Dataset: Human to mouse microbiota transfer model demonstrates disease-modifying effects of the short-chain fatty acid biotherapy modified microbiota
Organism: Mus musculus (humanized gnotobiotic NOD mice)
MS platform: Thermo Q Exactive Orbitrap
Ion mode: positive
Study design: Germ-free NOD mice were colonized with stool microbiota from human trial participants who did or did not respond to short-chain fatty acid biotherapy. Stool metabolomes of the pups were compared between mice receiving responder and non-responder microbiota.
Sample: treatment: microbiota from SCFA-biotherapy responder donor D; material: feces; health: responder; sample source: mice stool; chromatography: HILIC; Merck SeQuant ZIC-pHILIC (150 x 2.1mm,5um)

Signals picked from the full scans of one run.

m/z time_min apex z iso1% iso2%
159.6234 20.68 1.2e6 - - -
407.2293 20.70 2.6e6 1 30 -
200.1400 20.72 1.3e6 - - -
341.2191 20.73 4.0e6 1 17 -
310.1765 20.73 2.5e6 - - -
288.1645 20.73 1.7e6 - - -
361.1761 20.73 1.3e6 - - -
481.2145 20.73 1.2e6 - - -
324.1918 20.75 2.7e6 1 17 -
322.1764 20.75 1.9e6 1 23 -
345.1658 20.75 1.2e6 - - -
355.1869 20.75 1.1e6 - - -
409.2451 20.75 1.0e6 - - -
416.2040 20.78 3.1e6 1 24 -
250.1558 20.79 3.6e6 - - -
249.1813 20.79 3.3e6 1 12 -
355.2065 20.79 1.5e6 - - -
265.1753 20.79 1.1e6 - - -
278.1868 20.83 1.3e6 - - -
249.1454 20.83 1.2e6 - - -
120.1022 20.83 1.1e6 - - -
431.2623 20.86 2.2e6 - - -
413.2519 20.87 3.2e6 1 19 -
316.1618 20.87 2.7e6 - - -
123.0919 20.89 4.0e6 - - -
287.6696 20.89 3.5e6 - - -
355.2343 20.89 3.4e6 1 21 -
301.1881 20.89 2.4e6 - - -
272.1973 20.89 2.3e6 1 12 -
370.1976 20.89 2.1e6 - - -
147.1132 20.89 2.0e6 - - -
336.1739 20.89 1.6e6 - - -
117.1106 20.89 1.1e6 - - -
392.1904 20.90 4.4e6 - - -
352.1872 20.90 4.2e6 - - -
298.1890 20.90 4.2e6 - - -
382.1979 20.90 3.7e6 1 19 -
371.1817 20.94 1.5e6 - - -
272.1613 20.94 1.2e6 - - -
347.1818 20.95 3.7e6 - - -
283.1657 20.95 3.5e6 - - -
270.1443 20.95 3.2e6 - - -
255.6560 20.95 1.4e6 - - -
527.2357 20.95 1.2e6 - - -
459.2273 20.95 1.2e6 - - -
387.2334 20.95 1.2e6 - - -
150.1129 20.95 1.2e6 - - -
299.1923 20.95 1.1e6 - - -
293.1699 20.95 1.1e6 - - -
303.1687 20.97 1.4e6 - - -
402.2216 20.98 1.5e6 - - -
301.1396 21.00 5.1e6 1 13 -
262.1556 21.00 3.1e6 - - -
362.2042 21.00 2.8e6 1 23 -
138.1121 21.00 2.0e6 - - -
327.2039 21.00 2.0e6 - - -
318.1749 21.00 1.6e6 - - -
374.2372 21.00 1.3e6 - - -
228.1699 21.00 1.3e6 - - -
125.0382 21.00 1.3e6 - - -
429.2465 21.01 3.7e6 1 25 -
391.2167 21.01 1.2e6 - - -
343.1868 21.03 4.1e6 - - -
288.0938 21.03 4.0e6 - - -
224.1291 21.03 2.6e6 - - -
417.2460 21.03 1.4e6 - - -
235.1658 21.03 1.0e6 - - -
458.2240 21.05 5.4e6 - - -
244.1383 21.05 3.0e6 1 17 -
297.1449 21.05 1.7e6 - - -
341.1710 21.05 1.7e6 - - -
189.1426 21.05 1.2e6 - - -
265.1123 21.06 1.6e6 - - -
373.1972 21.06 1.6e6 - - -
224.1403 21.08 2.8e6 - - -
130.0866 21.08 2.5e6 - - -
141.1139 21.08 1.7e6 - - -
158.1656 21.08 1.0e6 - - -
134.1179 21.11 4.6e6 - - -
325.1884 21.11 1.4e6 - - -
209.1291 21.12 4.8e6 1 13 -
340.1875 21.14 4.0e6 1 17 -
398.1923 21.14 2.3e6 - - -
92.0708 21.17 2.0e6 - - -
106.0865 21.17 1.4e6 - - -
324.1563 21.19 1.5e6 - - -
374.1927 21.20 3.2e6 - - -
317.0977 21.20 2.4e6 - - -
244.1659 21.20 1.3e6 - - -
377.1924 21.22 1.1e6 - - -
266.1615 21.23 3.5e6 - - -
136.0972 21.23 2.8e6 - - -
386.1920 21.23 1.9e6 1 20 -
166.1079 21.23 1.8e6 - - -
383.1941 21.23 1.7e6 - - -
239.1197 21.23 1.6e6 - - -
338.1714 21.23 1.4e6 1 38 -
368.1819 21.25 3.0e6 1 20 -
425.1922 21.25 2.6e6 - - -
163.1082 21.25 2.3e6 - - -
221.1502 21.25 1.3e6 - - -
347.1943 21.28 2.7e6 - - -
330.1672 21.28 1.2e6 - - -
303.2025 21.28 1.1e6 - - -
296.1607 21.30 1.6e6 1 23 -
275.1509 21.30 1.3e6 - - -
161.1289 21.30 1.1e6 - - -
404.2033 21.31 1.5e6 - - -
417.1861 21.31 1.3e6 - - -
188.1400 21.31 1.3e6 - - -
284.1734 21.31 1.1e6 - - -
437.2251 21.33 1.6e6 - - -
359.1818 21.34 2.3e6 - - -
442.1999 21.34 1.4e6 1 22 -
235.1657 21.34 1.1e6 - - -
191.1397 21.36 1.6e6 - - -
202.1445 21.36 1.3e6 - - -
261.2013 21.36 1.3e6 - - -
214.1554 21.36 1.2e6 - - -
164.0673 21.37 1.1e6 - - -
139.0182 21.39 3.9e6 - - -
327.2033 21.41 3.2e6 - - -
195.1135 21.41 2.8e6 - - -
331.1498 21.41 1.5e6 - - -
377.1188 21.42 1.0e6 - - -
115.0869 21.44 1.3e6 - - -
437.1404 21.45 2.0e6 1 29 -
228.1460 21.45 1.3e6 - - -
229.1551 21.45 1.1e6 - - -
341.1338 21.45 1.1e6 - - -
116.0709 21.47 4.9e6 1 9 -
236.1765 21.47 2.7e6 - - -
364.1803 21.47 2.5e6 - - -
405.1874 21.48 1.0e6 1 32 -
259.1408 21.50 1.8e6 - - -
132.1023 21.50 1.5e6 - - -
182.1029 21.52 5.1e6 - - -
197.1292 21.52 4.0e6 1 12 -
229.1664 21.52 2.5e6 1 10 -
454.2039 21.52 1.7e6 - - -
256.1387 21.52 1.6e6 - - -
165.1028 21.52 1.6e6 - - -
124.0760 21.52 1.4e6 - - -
177.1235 21.52 1.3e6 - - -
389.1926 21.53 2.2e6 - - -
194.1393 21.53 1.7e6 - - -
406.1334 21.53 1.1e6 - - -
164.1287 21.55 4.6e6 - - -
285.1450 21.55 3.1e6 - - -
237.1241 21.55 1.3e6 - - -
407.1295 21.56 5.1e6 1 22 8
146.1656 21.56 4.6e6 - - -
399.1884 21.58 3.0e6 - - -
329.1524 21.58 2.4e6 - - -
360.1651 21.61 4.1e6 1 21 -
238.1358 21.61 2.5e6 - - -
321.1665 21.61 1.1e6 - - -
343.1985 21.63 3.3e6 1 15 -
393.1877 21.63 1.4e6 1 24 -
375.1761 21.63 1.3e6 - - -
311.1415 21.63 1.1e6 - - -
316.1875 21.63 1.0e6 - - -
252.1347 21.67 2.8e6 1 14 -
122.0814 21.67 2.3e6 - - -
273.1566 21.67 1.3e6 - - -
167.1184 21.69 3.4e6 1 11 -
162.0766 21.70 5.5e6 - - -
354.1819 21.70 3.3e6 - - -
276.1561 21.70 2.5e6 - - -
130.0866 21.70 2.2e6 - - -
254.1504 21.70 1.9e6 1 14 -
423.1986 21.70 1.7e6 1 20 -
274.1399 21.70 1.6e6 - - -
211.1448 21.72 1.8e6 - - -
376.1721 21.77 2.9e6 1 20 -
141.0512 21.77 1.4e6 - - -
181.1341 21.78 5.1e6 1 11 -
152.0922 21.78 3.3e6 1 8 -
117.1025 21.80 1.1e6 - - -
135.0920 21.88 1.8e6 - - -
230.1225 21.88 1.7e6 1 13 -
453.1353 21.89 1.1e6 1 25 -
214.1085 21.91 1.0e6 - - -
290.1433 21.93 1.0e6 - - -
97.9915 21.97 4.4e6 - - -
234.1343 21.97 2.8e6 - - -
189.1352 21.99 1.8e6 - - -
219.1345 22.01 3.2e6 - - -
345.1469 22.01 1.6e6 - - -
422.1282 22.02 1.3e6 - - -
271.1292 22.05 1.1e6 1 17 -
439.1932 22.10 2.1e6 1 20 -
379.1711 22.10 1.5e6 1 22 -
337.1723 22.13 5.5e6 1 14 -
275.1720 22.13 3.3e6 1 12 -
129.1026 22.15 3.0e6 1 12 -
215.1506 22.15 1.3e6 - - -
229.1299 22.15 1.1e6 2 24 -
191.1032 22.18 2.3e6 1 7 -
226.0870 22.19 1.3e6 - - -
